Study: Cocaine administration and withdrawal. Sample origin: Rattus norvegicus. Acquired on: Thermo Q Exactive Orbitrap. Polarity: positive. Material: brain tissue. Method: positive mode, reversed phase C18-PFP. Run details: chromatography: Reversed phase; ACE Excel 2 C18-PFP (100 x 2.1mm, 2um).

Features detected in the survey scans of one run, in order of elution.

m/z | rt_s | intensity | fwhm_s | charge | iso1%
923.4 | 194 | 3.5e4 | 4 | 1 | 60
697.6 | 194 | 3.3e4 | 3 | - | -
626.2 | 194 | 3.0e4 | 6 | - | -
987.8 | 194 | 2.9e4 | 2 | - | -
279.1 | 194 | 2.8e4 | 9 | - | -
913.7 | 194 | 2.8e4 | 4 | - | -
938.7 | 194 | 3.4e4 | 3 | 1 | 67
704.5 | 194 | 3.2e4 | 7 | - | -
914.5 | 194 | 2.9e4 | 4 | - | -
495.3 | 195 | 6.1e4 | 2 | - | -
723.7 | 195 | 4.8e4 | 4 | - | -
496.2 | 195 | 4.7e4 | 2 | - | -
905.2 | 195 | 4.5e4 | 3 | 1 | 67
791.1 | 195 | 4.0e4 | 5 | - | -
904.1 | 195 | 3.6e4 | 4 | - | -
714.0 | 195 | 3.5e4 | 3 | - | -
729.7 | 195 | 3.5e4 | 3 | - | -
850.2 | 195 | 3.4e4 | 2 | 1 | 46
250.1 | 195 | 3.1e4 | 2 | - | -
604.3 | 195 | 2.8e4 | 2 | - | -
892.5 | 195 | 7.0e4 | 3 | 1 | 41
664.2 | 195 | 6.1e4 | 3 | - | -
904.8 | 195 | 5.6e4 | 5 | - | -
669.1 | 195 | 4.1e4 | 3 | - | -
714.8 | 195 | 4.0e4 | 6 | - | -
721.2 | 195 | 3.9e4 | 2 | - | -
727.6 | 195 | 3.7e4 | 2 | - | -
731.7 | 195 | 3.3e4 | 3 | 1 | 49
897.5 | 195 | 2.9e4 | 8 | - | -
927.6 | 195 | 2.8e4 | 3 | - | -
315.2 | 196 | 8.6e4 | 2 | - | -
316.2 | 196 | 4.6e4 | 2 | - | -
664.8 | 196 | 4.6e4 | 3 | - | -
633.1 | 196 | 3.6e4 | 4 | - | -
95.4 | 196 | 1.1e5 | 2 | - | -
994.2 | 196 | 6.5e4 | 3 | - | -
638.3 | 196 | 5.2e4 | 2 | - | -
714.3 | 196 | 3.6e4 | 3 | - | -
888.3 | 196 | 3.6e4 | 4 | - | -
723.3 | 196 | 3.4e4 | 3 | - | -
328.1 | 196 | 3.3e4 | 3 | - | -
550.3 | 196 | 3.0e4 | 2 | - | -
654.6 | 196 | 3.0e4 | 4 | 1 | 58
119.1 | 197 | 7.0e4 | 25 | - | -
860.6 | 197 | 4.3e4 | 3 | - | -
688.4 | 197 | 3.7e4 | 3 | - | -
334.2 | 197 | 2.9e4 | 2 | - | -
470.2 | 197 | 2.9e4 | 2 | 1 | 32
888.6 | 197 | 8.1e4 | 3 | 1 | 29
194.1 | 197 | 8.0e4 | 3 | - | -
666.7 | 197 | 4.3e4 | 3 | - | -
902.6 | 197 | 5.2e4 | 2 | - | -
742.0 | 197 | 4.6e4 | 3 | - | -
177.0 | 197 | 4.6e4 | 10 | - | -
759.2 | 197 | 4.3e4 | 3 | - | -
872.7 | 197 | 3.9e4 | 2 | - | -
192.2 | 197 | 3.9e4 | 2 | - | -
193.3 | 197 | 2.9e4 | 4 | - | -
248.0 | 198 | 1.2e5 | 2 | 1 | 17
213.0 | 198 | 5.3e4 | 7 | - | -
764.8 | 198 | 5.0e4 | 3 | - | -
247.3 | 198 | 4.3e4 | 2 | - | -
763.9 | 198 | 4.1e4 | 4 | - | -
569.4 | 198 | 4.0e4 | 2 | 1 | 40
744.6 | 198 | 3.9e4 | 2 | - | -
798.0 | 199 | 9.7e4 | 3 | - | -
743.8 | 199 | 3.5e4 | 3 | - | -
638.7 | 199 | 5.4e4 | 3 | - | -
798.6 | 199 | 5.2e4 | 3 | 1 | 29
463.4 | 199 | 4.2e4 | 2 | 1 | 41
632.6 | 199 | 3.1e4 | 3 | - | -
783.0 | 200 | 4.6e4 | 4 | - | -
782.4 | 200 | 1.0e5 | 2 | - | -
795.1 | 200 | 5.6e4 | 2 | - | -
794.3 | 200 | 4.7e4 | 2 | - | -
635.8 | 200 | 3.9e4 | 2 | 1 | 47
924.6 | 201 | 1.1e5 | 3 | - | -
794.7 | 201 | 6.3e4 | 6 | 1 | 31
846.4 | 201 | 6.2e4 | 3 | - | -
173.0 | 201 | 5.7e4 | 30 | - | -
813.7 | 201 | 4.3e4 | 5 | 1 | 76
762.4 | 201 | 3.2e4 | 6 | - | -
925.2 | 201 | 8.0e4 | 2 | 1 | 27
707.2 | 201 | 7.8e4 | 2 | - | -
701.2 | 201 | 3.9e4 | 3 | - | -
682.4 | 201 | 3.7e4 | 4 | - | -
350.2 | 201 | 3.5e4 | 3 | 1 | 36
683.4 | 201 | 3.4e4 | 2 | - | -
876.1 | 201 | 3.4e4 | 4 | - | -
818.3 | 201 | 3.3e4 | 4 | - | -
967.3 | 201 | 3.0e4 | 4 | 1 | 68
702.7 | 202 | 1.3e5 | 2 | 1 | 24
197.1 | 202 | 1.1e5 | 5 | - | -
214.0 | 202 | 1.0e5 | 4 | - | -
280.2 | 202 | 5.8e4 | 3 | - | -
876.4 | 202 | 5.7e4 | 3 | - | -
175.0 | 202 | 4.1e4 | 21 | - | -
594.3 | 202 | 3.5e4 | 3 | 1 | 41
966.9 | 202 | 3.5e4 | 3 | 1 | 59
860.1 | 202 | 2.8e4 | 4 | 1 | 78
707.8 | 202 | 6.5e4 | 3 | - | -
752.9 | 202 | 5.8e4 | 4 | 1 | 29
839.4 | 202 | 4.2e4 | 4 | 1 | 50
859.7 | 202 | 4.1e4 | 4 | - | -
645.2 | 203 | 7.7e4 | 4 | - | -
948.4 | 203 | 3.4e4 | 3 | - | -
949.6 | 203 | 3.4e4 | 5 | - | -
896.7 | 203 | 3.1e4 | 3 | - | -
859.2 | 203 | 3.0e4 | 5 | - | -
760.8 | 203 | 9.1e4 | 3 | 1 | 50
656.2 | 203 | 3.8e4 | 2 | - | -
769.0 | 203 | 2.9e4 | 3 | 1 | 43
761.2 | 203 | 4.9e4 | 4 | - | -
613.5 | 203 | 3.4e4 | 2 | 1 | 46
591.4 | 203 | 3.2e4 | 3 | - | -
791.2 | 204 | 4.5e4 | 3 | 1 | 65
828.3 | 204 | 4.0e4 | 4 | - | -
292.2 | 204 | 5.9e4 | 3 | - | -
996.2 | 204 | 4.1e4 | 5 | - | -
889.5 | 204 | 3.7e4 | 3 | 1 | 63
739.9 | 204 | 3.5e4 | 3 | - | -
184.2 | 205 | 1.1e5 | 2 | - | -
831.6 | 205 | 5.7e4 | 3 | 1 | 38
206.2 | 205 | 3.6e4 | 6 | - | -
983.8 | 205 | 3.0e4 | 4 | - | -
690.5 | 205 | 2.9e4 | 3 | 1 | 64
952.9 | 205 | 6.2e4 | 3 | 1 | 54
244.1 | 205 | 4.2e4 | 2 | - | -
355.2 | 205 | 4.2e4 | 3 | 1 | 31
747.7 | 205 | 3.9e4 | 3 | - | -
830.6 | 205 | 3.5e4 | 7 | - | -
372.2 | 206 | 8.5e4 | 2 | 1 | 14
918.6 | 206 | 5.5e4 | 3 | - | -
765.4 | 206 | 4.0e4 | 3 | - | -
726.3 | 206 | 3.9e4 | 5 | 1 | 52
952.4 | 206 | 3.8e4 | 4 | - | -
676.2 | 206 | 2.9e4 | 3 | - | -
964.2 | 206 | 3.1e4 | 3 | 1 | 66
931.5 | 206 | 3.1e4 | 3 | - | -
832.1 | 206 | 3.1e4 | 4 | - | -
939.9 | 206 | 2.9e4 | 4 | 1 | 92
263.3 | 207 | 4.4e4 | 3 | - | -
377.2 | 207 | 4.3e4 | 2 | - | -
705.9 | 207 | 3.0e4 | 4 | - | -
469.3 | 207 | 1.3e5 | 2 | - | -
696.7 | 207 | 6.6e4 | 2 | - | -
720.0 | 207 | 4.7e4 | 2 | 1 | 38
725.7 | 207 | 4.7e4 | 3 | - | -
746.3 | 207 | 4.5e4 | 3 | - | -
729.8 | 207 | 4.3e4 | 2 | - | -
699.2 | 207 | 3.7e4 | 2 | 1 | 69
959.7 | 207 | 3.5e4 | 2 | - | -
729.0 | 207 | 2.9e4 | 2 | - | -
881.7 | 207 | 2.9e4 | 5 | - | -
876.2 | 207 | 2.8e4 | 10 | - | -
725.1 | 207 | 4.7e4 | 4 | - | -
957.0 | 207 | 3.0e4 | 3 | - | -
740.5 | 207 | 2.9e4 | 6 | - | -
911.8 | 207 | 2.9e4 | 2 | - | -
95.4 | 208 | 8.2e4 | 2 | - | -
187.0 | 208 | 6.9e4 | 31 | - | -
870.2 | 208 | 6.1e4 | 2 | - | -
208.1 | 208 | 5.2e4 | 2 | - | -
746.7 | 208 | 4.1e4 | 5 | - | -
206.9 | 208 | 3.8e4 | 20 | - | -
131.2 | 208 | 3.2e4 | 25 | - | -
976.8 | 208 | 3.0e4 | 5 | 1 | 62
727.2 | 208 | 2.9e4 | 5 | - | -
337.7 | 208 | 5.1e4 | 2 | - | -
689.5 | 208 | 3.6e4 | 4 | - | -
731.4 | 208 | 3.4e4 | 4 | - | -
635.4 | 208 | 2.9e4 | 5 | - | -
748.9 | 208 | 2.8e4 | 5 | - | -
708.5 | 209 | 9.5e4 | 5 | - | -
318.3 | 209 | 5.6e4 | 4 | - | -
704.4 | 209 | 3.9e4 | 2 | 1 | 38
174.1 | 209 | 3.6e4 | 21 | - | -
821.8 | 209 | 3.4e4 | 5 | - | -
166.2 | 209 | 1.1e5 | 2 | - | -
732.4 | 209 | 6.1e4 | 2 | - | -
986.4 | 209 | 4.3e4 | 3 | - | -
258.1 | 209 | 4.0e4 | 4 | - | -
897.1 | 209 | 3.7e4 | 5 | - | -
445.2 | 209 | 3.1e4 | 2 | - | -
657.1 | 209 | 3.0e4 | 2 | - | -
352.2 | 209 | 1.3e5 | 2 | 1 | 35
449.0 | 209 | 7.1e4 | 4 | - | -
446.9 | 209 | 6.3e4 | 3 | - | -
919.3 | 209 | 5.8e4 | 3 | - | -
425.2 | 209 | 5.1e4 | 3 | - | -
882.9 | 209 | 4.9e4 | 3 | - | -
760.7 | 209 | 4.1e4 | 2 | - | -
632.3 | 209 | 3.5e4 | 3 | - | -
841.0 | 209 | 3.3e4 | 5 | - | -
741.5 | 209 | 3.0e4 | 5 | - | -
768.1 | 209 | 2.9e4 | 3 | - | -
598.9 | 210 | 9.5e4 | 2 | 1 | 45
884.9 | 210 | 7.0e4 | 3 | - | -
884.0 | 210 | 6.6e4 | 3 | - | -
606.9 | 210 | 6.5e4 | 2 | - | -
449.9 | 210 | 6.1e4 | 3 | - | -
776.0 | 210 | 5.9e4 | 3 | - | -
785.1 | 210 | 5.9e4 | 3 | 1 | 73
607.9 | 210 | 5.6e4 | 2 | - | -
298.0 | 210 | 5.5e4 | 3 | - | -
314.2 | 210 | 5.2e4 | 4 | - | -
600.9 | 210 | 4.9e4 | 2 | - | -
580.2 | 210 | 4.9e4 | 2 | 1 | 44
313.1 | 210 | 4.6e4 | 3 | - | -
270.1 | 210 | 3.9e4 | 2 | - | -
834.9 | 210 | 3.3e4 | 4 | - | -
415.2 | 210 | 3.1e4 | 3 | - | -
791.0 | 210 | 3.0e4 | 2 | - | -
950.3 | 210 | 2.9e4 | 5 | 1 | 50
666.0 | 210 | 2.8e4 | 2 | - | -
314.9 | 210 | 1.2e5 | 3 | - | -
849.7 | 210 | 1.1e5 | 3 | - | -
136.2 | 210 | 1.1e5 | 3 | - | -
657.4 | 210 | 1.0e5 | 3 | 1 | 38
134.3 | 210 | 1.0e5 | 2 | - | -
604.8 | 210 | 8.3e4 | 2 | - | -
605.9 | 210 | 7.9e4 | 3 | - | -
593.0 | 210 | 7.4e4 | 3 | - | -
330.9 | 210 | 7.2e4 | 3 | - | -
797.2 | 210 | 6.9e4 | 3 | - | -
884.5 | 210 | 6.4e4 | 5 | - | -
316.0 | 210 | 6.2e4 | 3 | 1 | 36
423.2 | 210 | 5.8e4 | 3 | - | -
766.7 | 210 | 5.8e4 | 3 | - | -
734.3 | 210 | 4.6e4 | 3 | - | -
312.0 | 210 | 4.5e4 | 4 | - | -
744.0 | 210 | 4.4e4 | 3 | - | -
806.9 | 210 | 4.4e4 | 2 | - | -
133.2 | 210 | 4.3e4 | 34 | - | -
434.7 | 210 | 4.2e4 | 2 | - | -
240.1 | 210 | 4.1e4 | 3 | - | -
332.0 | 210 | 4.0e4 | 2 | - | -
882.4 | 210 | 3.9e4 | 5 | - | -
424.3 | 210 | 3.8e4 | 3 | - | -
735.0 | 210 | 3.7e4 | 2 | - | -
744.9 | 210 | 3.6e4 | 3 | - | -
646.9 | 210 | 3.4e4 | 3 | - | -
765.8 | 210 | 3.3e4 | 4 | - | -
609.9 | 210 | 3.1e4 | 2 | - | -
770.9 | 210 | 3.0e4 | 3 | - | -
633.1 | 210 | 3.0e4 | 4 | - | -
812.3 | 210 | 2.9e4 | 2 | 1 | 77
241.1 | 210 | 2.9e4 | 3 | - | -
820.0 | 210 | 2.8e4 | 2 | - | -
684.2 | 210 | 2.8e4 | 3 | - | -
179.3 | 211 | 1.3e5 | 3 | - | -
255.2 | 211 | 1.3e5 | 2 | - | -
445.9 | 211 | 1.1e5 | 3 | - | -
602.9 | 211 | 1.1e5 | 2 | 1 | 62
359.4 | 211 | 1.0e5 | 2 | - | -
202.1 | 211 | 7.7e4 | 5 | - | -
215.1 | 211 | 6.0e4 | 2 | - | -
329.8 | 211 | 5.6e4 | 9 | - | -
601.8 | 211 | 5.5e4 | 2 | - | -
436.8 | 211 | 4.6e4 | 2 | 1 | 47
579.0 | 211 | 4.4e4 | 2 | - | -
588.7 | 211 | 4.4e4 | 3 | - | -
920.9 | 211 | 4.1e4 | 3 | 1 | 61
427.2 | 211 | 4.0e4 | 3 | - | -
426.2 | 211 | 3.3e4 | 4 | - | -
816.8 | 211 | 3.1e4 | 3 | - | -
358.6 | 211 | 3.0e4 | 5 | - | -
669.7 | 211 | 3.0e4 | 5 | - | -
783.0 | 211 | 2.9e4 | 3 | - | -
610.9 | 211 | 2.8e4 | 4 | 1 | 57
448.1 | 211 | 7.3e4 | 3 | - | -
673.8 | 211 | 6.9e4 | 2 | - | -
444.9 | 211 | 5.2e4 | 2 | - | -
920.4 | 211 | 4.2e4 | 3 | - | -
609.1 | 211 | 3.5e4 | 2 | - | -
687.4 | 211 | 3.5e4 | 6 | - | -
750.3 | 211 | 3.2e4 | 5 | - | -
297.0 | 211 | 3.2e4 | 5 | - | -
690.9 | 211 | 2.9e4 | 5 | - | -
117.2 | 212 | 4.4e4 | 4 | - | -
289.1 | 212 | 3.7e4 | 5 | - | -
719.0 | 212 | 3.6e4 | 3 | - | -
674.4 | 212 | 3.2e4 | 3 | - | -
194.1 | 212 | 3.6e4 | 12 | - | -
140.2 | 212 | 3.1e4 | 3 | - | -
214.0 | 212 | 8.8e4 | 3 | - | -
260.1 | 212 | 6.2e4 | 2 | - | -
188.0 | 212 | 4.5e4 | 6 | - | -
686.1 | 212 | 4.3e4 | 4 | - | -
776.4 | 212 | 4.2e4 | 6 | 1 | 63
858.0 | 212 | 3.0e4 | 3 | - | -
914.1 | 212 | 2.8e4 | 2 | - | -
696.4 | 213 | 1.1e5 | 2 | 1 | 39
348.7 | 213 | 1.0e5 | 2 | - | -
366.2 | 213 | 6.4e4 | 2 | 1 | 41
340.2 | 213 | 4.5e4 | 2 | - | -
710.2 | 213 | 3.3e4 | 6 | - | -
390.3 | 213 | 8.4e4 | 2 | 1 | 39
817.5 | 213 | 4.6e4 | 3 | 1 | 45
915.9 | 213 | 4.3e4 | 3 | 1 | 83
86.4 | 213 | 3.0e4 | 3 | - | -
824.5 | 214 | 4.5e4 | 3 | - | -
416.4 | 214 | 5.9e4 | 2 | - | -
218.0 | 214 | 5.6e4 | 5 | - | -
399.3 | 214 | 4.3e4 | 2 | - | -
80.3 | 214 | 3.3e4 | 13 | - | -
226.1 | 214 | 3.2e4 | 4 | - | -
714.0 | 214 | 4.4e4 | 2 | 1 | 36
287.2 | 214 | 3.3e4 | 3 | - | -
764.0 | 215 | 6.2e4 | 2 | - | -
208.1 | 215 | 5.0e4 | 4 | - | -
873.1 | 215 | 3.3e4 | 6 | - | -
799.1 | 215 | 3.0e4 | 3 | - | -
779.2 | 215 | 2.9e4 | 5 | - | -
770.1 | 215 | 4.6e4 | 3 | - | -
768.6 | 215 | 3.9e4 | 2 | - | -
804.7 | 215 | 3.6e4 | 5 | - | -
204.2 | 216 | 1.2e5 | 3 | - | -
343.2 | 216 | 1.0e5 | 2 | - | -
344.2 | 216 | 4.7e4 | 2 | 1 | 38
346.2 | 216 | 4.7e4 | 2 | - | -
372.3 | 216 | 3.9e4 | 3 | 1 | 32
347.3 | 216 | 3.5e4 | 2 | - | -
847.6 | 216 | 3.1e4 | 4 | - | -
818.8 | 216 | 3.0e4 | 4 | - | -
995.3 | 216 | 2.9e4 | 2 | - | -
342.1 | 216 | 2.8e4 | 3 | - | -
306.2 | 216 | 1.2e5 | 2 | 1 | 23
830.3 | 216 | 3.6e4 | 6 | - | -
876.8 | 216 | 3.3e4 | 3 | 1 | 59
953.1 | 216 | 3.0e4 | 3 | - | -
810.7 | 216 | 2.9e4 | 6 | - | -
884.8 | 217 | 7.9e4 | 3 | - | -
868.7 | 217 | 3.5e4 | 3 | - | -
369.4 | 217 | 3.3e4 | 2 | - | -
893.3 | 217 | 2.9e4 | 3 | - | -
737.6 | 217 | 2.9e4 | 2 | 1 | 58
690.8 | 217 | 1.2e5 | 3 | - | -
370.8 | 217 | 9.2e4 | 2 | - | -
824.1 | 217 | 8.3e4 | 2 | - | -
740.5 | 217 | 8.0e4 | 2 | 1 | 39
832.0 | 217 | 6.9e4 | 4 | 1 | 68
381.8 | 217 | 5.5e4 | 2 | - | -
362.2 | 217 | 4.7e4 | 2 | - | -
841.4 | 217 | 4.6e4 | 2 | 1 | 77
745.5 | 217 | 3.9e4 | 6 | 1 | 60
828.2 | 217 | 7.1e4 | 2 | - | -
813.8 | 217 | 4.6e4 | 3 | - | -
438.2 | 217 | 3.9e4 | 2 | - | -
717.8 | 217 | 3.8e4 | 3 | - | -
973.3 | 217 | 3.7e4 | 2 | 1 | 49
688.6 | 217 | 3.2e4 | 3 | - | -
893.7 | 217 | 3.2e4 | 2 | - | -
958.9 | 217 | 3.2e4 | 4 | - | -
319.2 | 217 | 3.0e4 | 3 | - | -
860.5 | 217 | 3.0e4 | 4 | - | -
870.4 | 217 | 2.8e4 | 5 | - | -
731.9 | 217 | 2.8e4 | 2 | - | -
318.3 | 217 | 2.8e4 | 3 | - | -
861.3 | 218 | 1.1e5 | 2 | - | -
813.1 | 218 | 8.2e4 | 3 | - | -
920.6 | 218 | 7.8e4 | 3 | 1 | 53
789.4 | 218 | 6.4e4 | 3 | - | -
304.1 | 218 | 4.7e4 | 3 | 1 | 24
377.3 | 218 | 4.3e4 | 2 | - | -
749.7 | 218 | 2.9e4 | 3 | - | -
891.1 | 218 | 2.8e4 | 3 | - | -
682.8 | 218 | 5.4e4 | 3 | 1 | 41
162.1 | 218 | 5.1e4 | 11 | - | -
104.2 | 218 | 3.8e4 | 49 | - | -
518.4 | 218 | 3.8e4 | 3 | - | -
174.2 | 218 | 3.8e4 | 59 | - | -
145.2 | 219 | 1.1e5 | 12 | - | -
224.1 | 219 | 4.4e4 | 10 | - | -
268.0 | 219 | 3.4e4 | 4 | - | -
273.2 | 220 | 5.2e4 | 6 | - | -
235.2 | 220 | 4.4e4 | 2 | - | -
730.6 | 220 | 4.3e4 | 3 | - | -
206.9 | 220 | 4.0e4 | 21 | - | -
394.3 | 220 | 3.8e4 | 2 | - | -
897.1 | 220 | 3.1e4 | 4 | 1 | 62
352.3 | 220 | 8.0e4 | 2 | 1 | 26
748.5 | 220 | 4.3e4 | 2 | - | -
738.0 | 220 | 4.2e4 | 2 | 1 | 50
829.4 | 220 | 3.0e4 | 3 | - | -
519.1 | 220 | 2.9e4 | 3 | - | -
682.4 | 220 | 2.8e4 | 6 | - | -
402.0 | 220 | 1.0e5 | 2 | - | -
384.3 | 220 | 5.6e4 | 2 | - | -
784.4 | 220 | 5.2e4 | 2 | 1 | 49
540.8 | 220 | 3.7e4 | 5 | - | -
902.7 | 220 | 3.5e4 | 4 | - | -
393.4 | 220 | 3.4e4 | 2 | - | -
121.2 | 220 | 3.4e4 | 10 | - | -
905.7 | 220 | 3.2e4 | 5 | - | -
141.2 | 220 | 3.0e4 | 6 | - | -
752.1 | 220 | 2.9e4 | 4 | 1 | 51
849.9 | 220 | 2.9e4 | 9 | - | -
392.7 | 221 | 8.9e4 | 2 | - | -
345.2 | 221 | 6.1e4 | 2 | - | -
